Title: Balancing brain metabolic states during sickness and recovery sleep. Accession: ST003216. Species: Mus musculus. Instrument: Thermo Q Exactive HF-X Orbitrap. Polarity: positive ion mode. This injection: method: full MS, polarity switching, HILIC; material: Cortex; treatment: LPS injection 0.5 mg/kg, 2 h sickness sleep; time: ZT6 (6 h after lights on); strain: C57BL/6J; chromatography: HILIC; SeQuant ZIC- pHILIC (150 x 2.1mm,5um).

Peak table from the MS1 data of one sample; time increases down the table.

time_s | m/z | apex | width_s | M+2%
773 | 84.081 | 4.4e5 | 11 | -
777 | 171.113 | 2.6e6 | 19 | -
777 | 95.997 | 2.7e5 | 12 | -
778 | 255.097 | 4.0e5 | 17 | -
779 | 104.071 | 5.6e6 | 11 | -
779 | 124.087 | 1.8e6 | 7 | -
781 | 176.974 | 2.2e6 | 7 | -
781 | 137.071 | 1.8e6 | 13 | -
781 | 176.978 | 4.3e5 | 7 | -
782 | 122.081 | 3.0e6 | 15 | -
782 | 132.102 | 2.2e6 | 12 | -
784 | 336.914 | 4.3e5 | 8 | -
787 | 193.994 | 3.6e5 | 16 | -
788 | 98.984 | 1.6e6 | 9 | -
789 | 128.107 | 1.9e6 | 11 | -
789 | 176.990 | 8.7e5 | 24 | -
789 | 212.119 | 3.5e5 | 24 | -
793 | 135.101 | 2.8e6 | 3 | -
795 | 137.060 | 5.1e5 | 48 | -
796 | 122.081 | 3.1e6 | 11 | -
796 | 124.087 | 1.8e6 | 40 | -
796 | 232.165 | 4.2e5 | 12 | -
797 | 217.998 | 6.1e6 | 36 | -
797 | 171.113 | 2.9e6 | 79 | -
798 | 98.984 | 1.6e6 | 12 | -
799 | 176.952 | 8.4e5 | 20 | -
799 | 193.976 | 3.2e5 | 20 | -
799 | 352.882 | 3.2e5 | 18 | -
800 | 212.070 | 3.5e5 | 19 | -
801 | 104.071 | 6.1e6 | 26 | -
801 | 198.953 | 3.4e6 | 99 | -
801 | 135.102 | 3.0e6 | 13 | -
801 | 124.097 | 2.7e6 | 48 | -
801 | 176.967 | 1.0e6 | 22 | -
801 | 154.086 | 4.4e5 | 51 | -
801 | 193.993 | 4.2e5 | 31 | -
804 | 217.107 | 2.7e6 | 916 | -
805 | 130.050 | 3.2e6 | 19 | -
805 | 84.081 | 9.6e5 | 4 | -
807 | 212.099 | 8.2e5 | 9 | -
807 | 176.990 | 8.1e5 | 10 | -
807 | 194.002 | 6.4e5 | 29 | -
807 | 212.119 | 3.8e5 | 10 | -
807 | 194.019 | 2.9e5 | 11 | -
807 | 352.988 | 2.8e5 | 16 | -
810 | 130.086 | 4.7e6 | 9 | -
810 | 499.040 | 2.2e6 | 12 | -
810 | 84.081 | 2.1e6 | 10 | -
810 | 137.103 | 1.2e6 | 11 | -
810 | 675.004 | 9.7e5 | 13 | -
810 | 323.076 | 6.4e5 | 11 | -
810 | 850.967 | 4.9e5 | 12 | -
811 | 155.127 | 4.3e6 | 11 | -
811 | 507.054 | 7.2e5 | 11 | -
811 | 212.101 | 5.2e5 | 70 | -
812 | 122.081 | 3.2e6 | 18 | -
812 | 128.107 | 2.0e6 | 28 | -
812 | 90.095 | 6.6e5 | 10 | -
814 | 176.967 | 1.0e6 | 31 | -
814 | 212.089 | 5.6e5 | 37 | -
815 | 130.086 | 3.5e6 | 7 | -
815 | 176.953 | 8.2e5 | 9 | -
815 | 176.989 | 4.9e5 | 8 | -
815 | 212.070 | 3.8e5 | 12 | -
815 | 193.976 | 2.9e5 | 13 | -
815 | 352.881 | 2.8e5 | 13 | -
817 | 104.071 | 5.6e6 | 12 | -
817 | 122.081 | 3.1e6 | 16 | -
817 | 176.977 | 9.6e5 | 4 | -
817 | 176.967 | 9.4e5 | 13 | -
817 | 194.004 | 3.4e5 | 7 | -
818 | 176.990 | 8.1e5 | 7 | -
818 | 176.951 | 4.9e5 | 7 | -
818 | 212.120 | 3.7e5 | 8 | -
819 | 130.050 | 3.2e6 | 16 | -
819 | 135.102 | 3.0e6 | 22 | -
819 | 194.019 | 2.9e5 | 12 | -
820 | 122.076 | 4.4e5 | 12 | -
821 | 130.589 | 5.8e5 | 12 | -
821 | 260.171 | 4.0e5 | 12 | -
823 | 433.896 | 2.3e6 | 10 | -
823 | 768.797 | 1.2e6 | 11 | -
823 | 176.967 | 9.1e5 | 33 | -
823 | 176.991 | 7.3e5 | 11 | -
823 | 944.761 | 5.1e5 | 11 | -
823 | 212.090 | 4.4e5 | 18 | -
823 | 609.860 | 3.9e5 | 10 | -
823 | 193.993 | 3.6e5 | 34 | -
824 | 592.834 | 3.1e6 | 11 | -
824 | 274.959 | 1.2e6 | 10 | -
825 | 98.984 | 1.5e6 | 16 | -
827 | 417.865 | 1.3e6 | 9 | -
827 | 176.952 | 7.8e5 | 13 | -
827 | 434.891 | 4.2e5 | 9 | -
827 | 593.828 | 3.9e5 | 10 | -
827 | 212.070 | 3.3e5 | 18 | -
829 | 354.925 | 1.4e6 | 10 | -
829 | 689.826 | 8.9e5 | 10 | -
829 | 212.099 | 7.9e5 | 8 | -
829 | 672.799 | 5.8e5 | 10 | -
829 | 193.976 | 2.8e5 | 18 | -
830 | 848.763 | 8.2e5 | 10 | -
830 | 176.989 | 6.6e5 | 12 | -
832 | 194.084 | 4.5e6 | 22 | -
832 | 513.863 | 3.0e6 | 10 | -
832 | 122.081 | 2.9e6 | 9 | -
832 | 339.903 | 2.8e5 | 9 | -
833 | 496.836 | 2.9e5 | 12 | -
834 | 175.122 | 3.2e5 | 16 | -
835 | 104.071 | 5.3e6 | 16 | -
836 | 160.076 | 1.0e6 | 30 | -
836 | 116.071 | 7.1e5 | 12 | -
836 | 130.097 | 4.1e5 | 13 | -
837 | 176.116 | 6.2e5 | 12 | -
838 | 176.122 | 2.7e6 | 12 | -
838 | 176.990 | 7.9e5 | 9 | -
838 | 184.130 | 5.2e5 | 10 | -
838 | 158.092 | 3.7e5 | 13 | -
838 | 177.102 | 3.1e5 | 30 | -
838 | 352.989 | 2.9e5 | 21 | -
839 | 184.124 | 1.2e6 | 12 | -
839 | 193.993 | 3.5e5 | 22 | -
839 | 175.114 | 2.9e5 | 10 | -
842 | 104.071 | 5.0e6 | 26 | -
842 | 132.102 | 2.5e6 | 31 | -
842 | 98.984 | 1.5e6 | 11 | -
843 | 122.081 | 2.9e6 | 9 | -
843 | 130.050 | 2.8e6 | 11 | -
843 | 176.952 | 7.3e5 | 11 | -
843 | 212.070 | 3.3e5 | 20 | -
844 | 212.089 | 4.6e5 | 36 | -
845 | 124.097 | 2.4e6 | 45 | -
846 | 176.974 | 1.2e6 | 20 | -
846 | 194.001 | 6.5e5 | 9 | -
847 | 176.990 | 7.3e5 | 6 | -
847 | 212.119 | 3.2e5 | 6 | -
848 | 217.998 | 5.1e6 | 36 | -
850 | 135.101 | 2.8e6 | 16 | -
851 | 122.081 | 2.8e6 | 8 | -
851 | 176.967 | 9.4e5 | 13 | -
851 | 352.922 | 4.9e5 | 20 | -
851 | 193.993 | 3.2e5 | 17 | -
852 | 352.880 | 2.9e5 | 7 | -
852 | 193.976 | 2.7e5 | 10 | -
853 | 128.107 | 1.6e6 | 26 | -
853 | 176.952 | 7.3e5 | 7 | -
854 | 132.102 | 2.2e6 | 4 | -
856 | 98.984 | 1.5e6 | 13 | -
856 | 176.990 | 7.9e5 | 7 | -
856 | 352.948 | 5.3e5 | 52 | -
856 | 212.119 | 3.5e5 | 15 | -
856 | 352.988 | 3.1e5 | 10 | -
857 | 124.087 | 1.5e6 | 28 | -
857 | 212.101 | 4.9e5 | 96 | -
857 | 194.003 | 3.9e5 | 162 | -
859 | 158.961 | 4.1e6 | 152 | -
861 | 176.953 | 7.4e5 | 7 | -
861 | 212.070 | 3.2e5 | 9 | -
862 | 352.881 | 3.0e5 | 9 | -
863 | 98.984 | 1.5e6 | 6 | -
864 | 122.081 | 2.9e6 | 15 | -
864 | 176.989 | 7.3e5 | 6 | -
865 | 130.050 | 2.6e6 | 6 | -
865 | 212.091 | 6.8e5 | 3 | -
865 | 193.994 | 5.8e5 | 6 | -
868 | 176.953 | 7.7e5 | 4 | -
869 | 193.993 | 3.3e5 | 24 | -
871 | 176.951 | 6.5e5 | 6 | -
872 | 728.806 | 9.3e5 | 109 | -
872 | 212.119 | 3.4e5 | 13 | -
872 | 352.987 | 2.8e5 | 49 | -
875 | 98.984 | 1.5e6 | 8 | -
875 | 536.884 | 6.8e5 | 246 | -
875 | 195.123 | 2.8e5 | 67 | -
875 | 712.848 | 2.7e5 | 110 | -
877 | 176.967 | 8.6e5 | 34 | -
877 | 904.770 | 7.5e5 | 108 | -
877 | 352.922 | 4.8e5 | 45 | -
877 | 212.089 | 4.3e5 | 17 | -
877 | 193.993 | 3.3e5 | 17 | -
877 | 193.976 | 2.9e5 | 17 | -
879 | 104.071 | 5.0e6 | 9 | -
879 | 122.081 | 2.9e6 | 10 | -
879 | 124.087 | 1.4e6 | 65 | -
879 | 176.990 | 7.3e5 | 10 | -
880 | 176.951 | 5.4e5 | 7 | -
880 | 194.019 | 2.8e5 | 7 | -
881 | 171.113 | 2.6e6 | 25 | -
881 | 128.107 | 1.6e6 | 162 | -
882 | 176.967 | 7.5e5 | 37 | -
882 | 212.121 | 3.1e5 | 10 | -
883 | 176.967 | 9.4e5 | 8 | -
883 | 254.948 | 4.6e5 | 115 | -
883 | 352.883 | 2.9e5 | 7 | -
884 | 176.952 | 7.6e5 | 16 | -
884 | 352.947 | 4.4e5 | 30 | -
886 | 193.994 | 3.8e5 | 13 | -
886 | 212.069 | 3.5e5 | 7 | -
888 | 104.070 | 4.7e6 | 6 | -
888 | 176.990 | 7.3e5 | 17 | -
890 | 135.101 | 2.9e6 | 21 | -
892 | 122.081 | 2.8e6 | 12 | -
892 | 132.102 | 2.1e6 | 9 | -
892 | 176.973 | 1.9e6 | 6 | -
892 | 176.976 | 8.2e5 | 6 | -
892 | 176.989 | 5.8e5 | 6 | -
892 | 212.070 | 3.3e5 | 8 | -
896 | 352.948 | 4.4e5 | 54 | -
897 | 122.081 | 2.8e6 | 8 | -
897 | 171.113 | 2.7e6 | 69 | -
897 | 114.066 | 2.6e6 | 12 | -
897 | 212.071 | 2.9e5 | 9 | -
898 | 217.998 | 5.0e6 | 26 | -
898 | 212.089 | 4.0e5 | 31 | -
898 | 193.993 | 3.1e5 | 27 | -
898 | 352.881 | 2.8e5 | 19 | -
899 | 212.069 | 3.7e5 | 17 | -
902 | 135.102 | 2.6e6 | 6 | -
907 | 122.081 | 2.9e6 | 10 | -
908 | 104.071 | 5.1e6 | 36 | -
908 | 135.102 | 2.7e6 | 6 | -
909 | 194.002 | 3.2e5 | 33 | -
910 | 394.891 | 8.7e5 | 115 | -
910 | 176.952 | 7.1e5 | 41 | -
911 | 122.081 | 2.6e6 | 12 | -
911 | 212.089 | 5.0e5 | 40 | -
911 | 212.090 | 4.6e5 | 15 | -
911 | 352.922 | 4.6e5 | 64 | -
914 | 124.097 | 2.6e6 | 80 | -
914 | 176.990 | 6.8e5 | 16 | -
915 | 236.938 | 3.3e5 | 117 | -
916 | 135.101 | 2.6e6 | 8 | -
916 | 552.844 | 2.1e6 | 116 | -
917 | 217.998 | 4.4e6 | 37 | -
917 | 132.102 | 2.3e6 | 13 | -
917 | 176.978 | 3.1e5 | 16 | -
919 | 86.060 | 1.3e6 | 141 | -
919 | 411.917 | 4.0e5 | 118 | -
920 | 235.966 | 6.0e5 | 293 | -
922 | 194.084 | 4.2e6 | 46 | -
923 | 176.967 | 8.2e5 | 28 | -
923 | 352.924 | 4.8e5 | 9 | -
923 | 212.090 | 4.5e5 | 26 | -
924 | 176.976 | 8.3e5 | 75 | -
925 | 98.984 | 1.4e6 | 8 | -
927 | 176.975 | 6.6e5 | 25 | -
927 | 212.071 | 3.4e5 | 23 | -
927 | 352.883 | 2.9e5 | 30 | -
928 | 132.102 | 2.3e6 | 12 | -
929 | 122.081 | 2.9e6 | 26 | -
929 | 176.967 | 8.4e5 | 33 | -
929 | 212.089 | 4.1e5 | 19 | -
931 | 114.066 | 2.7e6 | 54 | -
931 | 212.119 | 3.4e5 | 19 | -
932 | 98.984 | 1.3e6 | 6 | -
932 | 176.990 | 7.0e5 | 26 | -
933 | 214.927 | 4.9e5 | 114 | -
935 | 195.123 | 2.9e5 | 134 | -
936 | 130.050 | 2.8e6 | 8 | -
938 | 98.984 | 1.3e6 | 14 | -
938 | 176.953 | 7.1e5 | 20 | -
941 | 176.968 | 7.2e5 | 15 | -
941 | 212.101 | 4.3e5 | 18 | -
941 | 212.090 | 4.2e5 | 12 | -
943 | 550.880 | 4.6e6 | 9 | 4
943 | 726.845 | 1.6e6 | 9 | -
943 | 902.809 | 6.0e5 | 8 | -
943 | 574.826 | 4.3e5 | 10 | -
943 | 750.788 | 2.9e5 | 7 | -
944 | 924.791 | 5.1e5 | 7 | -
944 | 396.887 | 3.4e5 | 9 | -
944 | 416.873 | 3.0e5 | 9 | -
945 | 572.862 | 3.3e6 | 7 | 3
945 | 130.050 | 2.4e6 | 64 | -
945 | 748.827 | 1.2e6 | 7 | -
945 | 946.773 | 4.1e5 | 6 | -
946 | 396.899 | 5.9e6 | 8 | 3
946 | 104.071 | 4.7e6 | 9 | -
946 | 770.809 | 9.7e5 | 7 | -
947 | 418.881 | 4.6e6 | 6 | -
947 | 594.844 | 2.3e6 | 7 | -
947 | 616.826 | 2.0e6 | 6 | -
947 | 124.087 | 1.1e6 | 34 | -
947 | 792.790 | 8.8e5 | 6 | -
947 | 814.772 | 8.4e5 | 6 | -
949 | 440.863 | 3.9e6 | 7 | -
949 | 135.102 | 2.5e6 | 50 | -
949 | 638.808 | 1.6e6 | 7 | -
949 | 660.790 | 1.3e6 | 6 | -
949 | 836.754 | 5.6e5 | 6 | -
949 | 858.736 | 5.0e5 | 5 | -
949 | 902.700 | 3.9e5 | 5 | -
949 | 880.718 | 3.9e5 | 8 | -
949 | 202.924 | 3.8e5 | 23 | -
950 | 462.844 | 3.3e6 | 7 | -
950 | 682.772 | 1.5e6 | 6 | -
950 | 484.826 | 1.5e6 | 7 | -
950 | 546.827 | 1.0e6 | 7 | -
950 | 704.754 | 5.3e5 | 5 | -
950 | 766.755 | 4.9e5 | 5 | -
950 | 850.737 | 2.9e5 | 5 | -
950 | 788.737 | 2.7e5 | 6 | -
951 | 264.899 | 6.0e6 | 8 | -
951 | 506.808 | 6.8e5 | 8 | -
951 | 348.881 | 5.8e5 | 18 | -
951 | 590.791 | 5.5e5 | 8 | -
951 | 568.809 | 5.0e5 | 7 | -
951 | 630.809 | 4.7e5 | 7 | -
951 | 736.773 | 3.2e5 | 7 | -
951 | 652.791 | 3.1e5 | 6 | -
951 | 282.909 | 2.7e5 | 18 | -
952 | 286.881 | 4.2e6 | 18 | -
952 | 326.873 | 3.0e6 | 16 | -
952 | 392.845 | 2.3e6 | 17 | -
952 | 410.881 | 6.9e5 | 18 | -
952 | 370.863 | 5.7e5 | 18 | -
952 | 696.755 | 4.4e5 | 7 | -
952 | 612.773 | 3.4e5 | 7 | -
952 | 432.863 | 3.1e5 | 16 | -
952 | 674.773 | 2.8e5 | 8 | -
953 | 432.837 | 1.4e6 | 16 | -
953 | 494.864 | 6.1e5 | 17 | -
953 | 684.810 | 5.3e5 | 10 | -
953 | 516.846 | 4.4e5 | 13 | -
953 | 644.792 | 4.4e5 | 16 | -
953 | 622.810 | 3.8e5 | 13 | -
953 | 600.828 | 3.6e5 | 9 | -
953 | 662.828 | 3.0e5 | 15 | -
954 | 666.774 | 6.7e5 | 12 | -
954 | 498.809 | 5.6e5 | 13 | -
954 | 582.791 | 4.9e5 | 11 | -
954 | 604.773 | 4.7e5 | 12 | -
954 | 538.801 | 4.4e5 | 15 | -
954 | 647.837 | 3.7e5 | 13 | -
954 | 476.827 | 3.6e5 | 15 | -
954 | 472.828 | 3.2e5 | 12 | -
954 | 728.774 | 3.0e5 | 8 | -
955 | 128.965 | 6.9e5 | 4 | -
955 | 560.809 | 6.7e5 | 15 | -
955 | 538.827 | 5.0e5 | 15 | -
955 | 454.845 | 4.4e5 | 16 | -
955 | 658.828 | 4.2e5 | 9 | -
955 | 706.792 | 3.9e5 | 12 | -
955 | 700.819 | 3.7e5 | 9 | -
955 | 605.846 | 3.4e5 | 9 | -
955 | 516.820 | 3.4e5 | 15 | -
955 | 768.792 | 2.9e5 | 7 | -
955 | 461.836 | 2.9e5 | 9 | -
956 | 548.865 | 7.7e5 | 11 | -
956 | 570.847 | 6.1e5 | 11 | -
956 | 654.829 | 5.2e5 | 11 | -
956 | 578.846 | 5.1e5 | 16 | -
956 | 508.846 | 4.8e5 | 11 | -
956 | 688.756 | 4.1e5 | 13 | -
956 | 742.811 | 4.0e5 | 9 | -
956 | 601.847 | 3.8e5 | 9 | -
956 | 674.838 | 3.8e5 | 11 | -
956 | 419.845 | 3.5e5 | 11 | -
956 | 738.811 | 3.2e5 | 11 | -
956 | 705.838 | 3.2e5 | 9 | -
956 | 616.837 | 3.1e5 | 10 | -
956 | 413.873 | 2.9e5 | 7 | -
958 | 234.077 | 2.7e6 | 21 | -
958 | 105.042 | 1.8e6 | 15 | -
958 | 592.803 | 1.1e6 | 11 | -
958 | 658.774 | 7.9e5 | 11 | -
958 | 402.882 | 7.7e5 | 12 | -
958 | 716.829 | 6.3e5 | 10 | -
958 | 435.855 | 4.8e5 | 9 | -
958 | 676.811 | 4.4e5 | 10 | -
958 | 212.033 | 4.0e5 | 11 | -
958 | 663.847 | 3.8e5 | 10 | -
958 | 698.793 | 3.8e5 | 11 | -
958 | 466.842 | 3.8e5 | 9 | -
958 | 669.819 | 3.3e5 | 9 | -
958 | 499.828 | 3.2e5 | 8 | -
958 | 711.810 | 3.0e5 | 11 | -
958 | 643.837 | 3.0e5 | 10 | -
959 | 264.899 | 5.2e6 | 11 | -
959 | 486.838 | 2.5e6 | 11 | -
959 | 552.810 | 2.2e6 | 11 | -
959 | 424.864 | 1.1e6 | 12 | -
959 | 632.847 | 7.7e5 | 11 | -
959 | 530.828 | 6.5e5 | 11 | -
959 | 614.810 | 5.6e5 | 11 | -
959 | 636.792 | 5.2e5 | 12 | -
959 | 393.864 | 5.2e5 | 11 | -
959 | 464.882 | 5.2e5 | 11 | -
959 | 442.900 | 4.2e5 | 12 | -
959 | 621.856 | 4.2e5 | 10 | -
959 | 685.829 | 4.0e5 | 9 | -
959 | 579.864 | 3.7e5 | 10 | -
959 | 698.767 | 3.5e5 | 11 | -
959 | 800.812 | 3.4e5 | 10 | -
959 | 720.774 | 3.3e5 | 9 | -
959 | 559.856 | 3.0e5 | 8 | -
959 | 413.860 | 2.9e5 | 10 | -
959 | 884.794 | 2.9e5 | 8 | -
960 | 380.874 | 5.2e6 | 13 | -
960 | 446.846 | 4.8e6 | 11 | 2
